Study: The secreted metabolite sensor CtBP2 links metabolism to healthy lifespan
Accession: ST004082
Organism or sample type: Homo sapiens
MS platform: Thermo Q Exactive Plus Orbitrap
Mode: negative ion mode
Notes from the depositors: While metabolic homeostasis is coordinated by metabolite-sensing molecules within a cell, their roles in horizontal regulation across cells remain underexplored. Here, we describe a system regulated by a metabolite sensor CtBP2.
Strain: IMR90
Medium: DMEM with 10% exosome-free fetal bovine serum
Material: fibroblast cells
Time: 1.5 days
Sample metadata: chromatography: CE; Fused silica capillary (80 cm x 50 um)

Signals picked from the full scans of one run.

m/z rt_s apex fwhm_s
134.993 299 2.3e5 3
330.122 299 2.2e5 2
461.127 299 2.1e5 3
396.127 299 2.0e5 3
116.072 299 1.5e5 4
146.993 299 1.5e5 4
286.114 299 1.4e5 3
74.025 299 9.6e4 5
127.051 299 8.9e4 2
88.040 299 7.8e4 3
329.072 299 7.4e4 3
594.218 299 6.3e4 2
235.009 299 5.3e4 4
223.009 299 3.6e4 8
290.999 299 3.0e4 3
281.015 299 2.2e4 3
96.970 300 1.8e5 2
342.067 300 8.9e4 2
293.015 300 5.9e4 3
275.004 300 3.9e4 3
371.136 300 3.7e4 3
347.025 300 2.3e4 2
118.051 300 1.0e5 3
724.025 300 3.3e4 3
145.051 301 1.0e4 5
96.970 301 2.6e5 3
78.959 301 2.0e5 2
88.040 301 9.5e4 3
232.970 301 9.3e3 6
200.980 302 4.9e3 3
455.080 302 4.7e3 11
118.998 303 2.1e5 6
87.009 303 9.3e4 4
104.035 303 4.8e4 5
459.112 303 1.9e4 5
221.066 303 1.5e4 5
156.991 303 1.1e4 4
507.204 303 9.8e3 4
165.040 303 8.0e3 4
191.056 303 7.7e3 4
355.088 303 7.2e3 5
375.114 303 7.0e3 4
441.101 303 6.8e3 5
253.056 303 6.4e3 3
205.072 303 6.0e3 5
116.983 303 2.7e5 4
116.072 303 2.1e5 3
74.025 303 1.5e5 3
597.060 303 6.8e3 3
273.013 303 5.6e3 5
78.959 304 2.8e5 5
290.091 304 3.1e4 4
141.017 304 1.8e4 6
312.025 304 1.5e4 4
142.066 304 8.8e3 3
277.033 304 8.7e3 4
426.161 304 8.2e3 5
457.096 304 7.2e3 4
357.151 304 7.0e3 4
494.104 304 6.9e3 3
257.039 304 6.2e3 4
378.029 304 5.7e3 11
182.071 304 5.6e3 11
505.188 304 5.5e3 3
423.090 304 5.5e3 5
166.066 304 5.4e3 3
412.146 304 4.8e3 5
214.048 304 2.4e5 4
203.082 304 1.7e5 4
396.127 304 6.7e4 4
73.029 304 1.3e4 3
349.122 304 9.8e3 9
140.012 304 6.4e3 2
365.135 304 5.9e3 5
118.051 305 2.8e5 5
148.044 305 1.3e5 7
243.038 305 8.2e4 3
194.988 305 5.8e3 8
88.988 306 1.8e5 2
75.561 306 1.2e4 7
149.047 306 8.9e3 4
264.109 306 6.7e3 3
227.065 306 5.1e3 10
278.043 307 1.4e4 9
1008.372 307 7.7e3 9
128.035 307 2.5e4 8
155.001 307 8.0e3 6
511.165 307 5.3e3 8
78.959 308 3.0e5 4
127.051 308 8.6e4 3
163.061 308 4.7e4 5
74.025 308 4.6e4 3
447.099 308 1.2e4 6
149.047 308 1.2e4 4
287.117 308 8.3e3 11
105.019 308 2.4e4 5
1007.369 308 1.9e4 7
533.191 308 1.6e4 7
119.050 308 1.3e4 7
73.029 308 1.2e4 20
683.008 308 9.2e3 4
129.019 308 8.7e3 5
489.193 308 6.5e3 6
581.086 308 6.0e3 9
191.020 308 4.8e3 6
645.152 308 4.8e3 4
257.088 309 2.5e4 4
255.072 309 1.1e4 3
329.086 309 1.1e4 9
463.073 309 9.1e3 5
71.014 309 8.7e3 2
163.025 309 7.6e3 5
165.040 309 7.4e3 4
101.072 309 6.5e3 9
241.099 309 6.2e3 4
328.138 309 5.6e3 9
260.059 309 4.9e3 8
341.120 309 4.8e3 6
244.067 309 2.5e4 5
147.045 309 2.0e4 4
225.061 309 2.0e4 4
325.125 309 2.0e4 6
181.076 309 1.9e4 3
135.030 309 1.3e4 4
193.035 309 1.1e4 4
507.204 309 1.0e4 5
457.096 309 9.7e3 3
343.124 309 8.9e3 5
151.061 309 7.8e3 4
181.048 309 7.8e3 3
362.139 309 6.5e3 3
327.130 309 6.2e3 10
327.151 309 5.8e3 5
181.077 309 5.5e3 14
273.082 309 5.2e3 3
321.082 309 5.1e3 3
221.024 309 4.9e3 9
128.035 310 2.8e4 3
313.113 310 2.0e4 9
93.034 310 1.4e4 10
696.030 310 1.3e4 13
336.141 310 9.5e3 4
145.050 310 5.1e3 4
154.062 310 4.0e4 3
163.040 310 1.9e4 7
262.048 310 9.4e3 9
310.141 310 6.8e3 6
399.007 310 6.4e3 11
345.145 310 6.3e3 9
78.959 311 3.1e5 3
88.988 311 2.1e5 10
148.044 311 1.9e5 8
165.075 311 7.1e4 10
326.135 311 2.0e4 6
274.141 311 1.5e4 10
183.077 311 1.4e4 3
150.039 311 8.7e3 8
299.124 311 6.9e3 6
246.020 311 6.7e3 3
280.994 311 5.1e3 12
146.059 312 1.7e4 9
241.050 312 5.2e3 9
294.113 312 5.1e3 4
127.051 312 9.3e4 5
128.035 312 2.6e4 2
341.015 312 5.2e3 6
291.131 313 1.6e5 5
75.561 313 1.1e4 5
662.262 313 6.9e3 8
280.103 313 6.0e3 9
78.959 314 2.7e5 2
243.038 314 2.2e5 6
194.946 314 9.1e4 13
116.983 314 8.6e4 4
127.051 314 8.3e4 3
264.120 314 6.0e4 6
682.014 314 3.5e4 13
710.009 314 1.6e4 9
578.160 314 1.6e4 5
250.104 314 1.4e4 5
286.102 314 9.2e3 8
270.076 314 8.8e3 3
235.057 314 8.3e3 5
130.087 314 5.4e3 6
104.035 315 2.3e5 7
124.007 315 1.9e5 3
74.025 315 9.6e4 7
480.183 315 5.3e4 10
266.088 315 1.1e4 8
168.066 315 9.5e3 10
79.957 315 8.2e3 3
364.065 315 6.1e3 3
119.054 315 5.3e4 7
131.046 315 2.9e4 3
202.012 315 1.8e4 4
118.049 315 9.0e3 3
72.009 315 8.1e3 6
223.093 315 6.7e3 3
432.102 315 6.1e3 5
334.125 316 1.7e4 9
